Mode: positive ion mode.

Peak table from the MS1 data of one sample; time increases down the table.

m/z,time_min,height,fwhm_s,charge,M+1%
304.891,18.10,4.6e1,7,-,-
115.969,18.10,4.5e1,7,-,-
129.957,18.10,1.3e1,10,-,-
275.896,18.11,4.3e1,3,-,-
244.875,18.11,3.1e1,6,-,-
254.856,18.11,9.5e0,5,-,-
201.007,18.12,2.2e1,5,-,-
134.473,18.12,9.1e0,3,-,-
274.342,18.12,7.7e0,4,-,-
241.891,18.13,3.6e1,3,-,-
480.721,18.13,3.4e1,11,-,-
137.985,18.13,1.7e1,6,-,-
146.980,18.13,1.1e1,9,-,-
303.894,18.14,3.7e1,5,-,-
140.963,18.14,2.4e1,8,-,-
105.963,18.14,7.1e0,6,-,-
453.783,18.16,3.2e1,3,-,-
218.876,18.16,1.7e1,3,-,-
264.888,18.16,1.1e1,4,-,-
103.960,18.16,1.1e1,9,-,-
185.923,18.16,1.0e1,5,-,-
289.905,18.16,9.8e0,5,-,-
101.964,18.16,9.1e0,2,-,-
581.643,18.16,8.1e0,2,-,-
143.962,18.16,4.6e1,25,-,-
115.967,18.18,4.1e1,6,-,-
126.970,18.18,1.6e1,6,-,-
125.964,18.18,8.1e0,3,-,-
218.870,18.19,1.6e1,4,-,-
263.869,18.20,4.6e1,19,-,-
241.889,18.20,2.5e1,7,-,-
184.986,18.20,2.1e1,5,-,-
509.722,18.21,2.2e1,6,-,-
480.733,18.21,1.6e1,6,-,-
110.957,18.21,7.2e0,4,-,-
236.941,18.22,1.2e1,4,-,-
254.863,18.22,1.1e1,4,-,-
127.453,18.22,8.2e0,4,-,-
238.371,18.23,8.1e0,6,-,-
299.906,18.24,9.1e0,4,-,-
264.879,18.24,8.1e0,4,-,-
300.892,18.25,9.1e0,3,-,-
102.095,18.27,1.2e1,5,-,-
145.937,18.27,3.9e1,12,-,-
156.969,18.27,1.8e1,9,-,-
108.963,18.27,1.1e1,6,-,-
105.964,18.29,9.1e0,3,-,-
117.934,18.30,2.8e1,5,-,-
263.869,18.32,3.1e1,5,-,-
107.955,18.32,1.2e1,2,-,-
304.893,18.32,1.7e1,6,-,-
156.973,18.32,1.2e1,4,-,-
287.891,18.33,3.3e1,7,-,-
218.882,18.34,8.1e0,5,-,-
195.918,18.34,7.1e0,7,-,-
135.951,18.35,1.8e1,9,-,-
318.809,18.35,1.5e1,5,-,-
363.796,18.36,2.7e1,7,-,-
453.781,18.36,1.6e1,7,-,-
163.939,18.36,1.1e1,3,-,-
143.963,18.37,4.5e1,3,-,-
408.789,18.37,3.5e1,4,-,-
125.967,18.38,8.8e0,5,-,-
142.963,18.39,5.9e1,11,-,-
140.998,18.39,1.0e1,5,-,-
100.510,18.40,1.2e1,8,-,-
140.957,18.42,1.2e1,4,-,-
137.971,18.42,8.1e0,5,-,-
143.966,18.43,3.5e1,3,-,-
111.023,18.43,1.2e1,4,-,-
262.866,18.43,1.5e1,4,-,-
241.892,18.44,1.8e1,7,-,-
155.002,18.46,2.7e1,4,-,-
102.093,18.46,1.2e1,4,-,-
291.862,18.46,1.0e1,3,-,-
144.987,18.46,1.0e1,4,-,-
139.968,18.47,4.6e1,19,-,-
261.885,18.47,8.1e0,4,-,-
235.878,18.48,1.6e1,3,-,-
185.980,18.48,1.0e1,3,-,-
135.948,18.49,2.4e1,6,-,-
193.920,18.49,1.4e1,4,-,-
137.969,18.49,1.2e1,4,-,-
102.091,18.50,1.3e1,3,-,-
512.826,18.50,1.3e1,8,-,-
126.967,18.52,1.2e1,7,-,-
157.033,18.52,7.6e0,5,-,-
156.969,18.53,1.1e1,5,-,-
146.940,18.54,1.9e1,4,-,-
107.954,18.54,1.8e1,13,-,-
453.783,18.54,1.5e1,3,-,-
263.868,18.54,2.7e1,11,-,-
143.962,18.56,4.1e1,29,-,-
185.986,18.56,8.5e0,4,-,-
100.934,18.57,2.0e1,8,-,-
102.092,18.57,1.3e1,3,-,-
184.980,18.58,1.4e1,6,-,-
186.964,18.59,2.8e1,5,-,-
182.992,18.59,2.5e1,4,-,-
408.788,18.60,2.3e1,5,-,-
